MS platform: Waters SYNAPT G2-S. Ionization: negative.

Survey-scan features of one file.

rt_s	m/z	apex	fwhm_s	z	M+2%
630	840.676	2.6e2	28	-	-
630	768.676	2.3e2	97	-	-
630	842.761	2.1e2	60	-	-
633	202.856	6.3e2	93	-	-
633	406.839	3.6e2	48	-	-
633	695.528	3.5e2	36	-	-
633	376.897	2.7e2	20	-	-
633	705.794	2.4e2	25	-	-
633	250.962	2.4e2	40	-	-
633	716.742	1.8e2	32	-	-
633	804.648	1.7e2	25	-	-
633	596.829	1.4e2	28	-	-
637	141.923	9.9e2	169	-	-
637	442.802	5.6e2	45	-	-
637	594.744	5.3e2	20	-	-
637	129.929	3.8e2	56	-	-
637	486.860	3.8e2	45	-	-
637	554.844	3.2e2	81	-	-
637	324.887	2.3e2	23	-	-
642	330.805	3.4e2	73	-	-
642	662.731	3.0e2	61	-	-
642	698.774	2.8e2	32	-	-
642	642.752	2.6e2	43	-	-
645	662.821	3.1e2	36	-	-
645	137.891	2.7e2	100	-	-
645	814.662	2.6e2	28	-	-
645	516.811	2.5e2	36	-	-
645	338.853	2.4e2	56	-	-
645	630.775	2.3e2	45	-	-
645	553.853	2.2e2	63	-	-
645	176.893	2.2e2	21	-	-
645	662.719	2.0e2	32	-	-
645	586.781	1.7e2	32	-	-
650	439.267	1.1e3	43	-	-
650	720.755	6.1e2	106	-	-
650	510.780	3.6e2	96	-	-
650	303.197	3.3e2	25	-	-
650	449.029	2.5e2	28	-	-
653	178.050	7.4e2	96	-	-
653	195.906	3.3e2	32	-	-
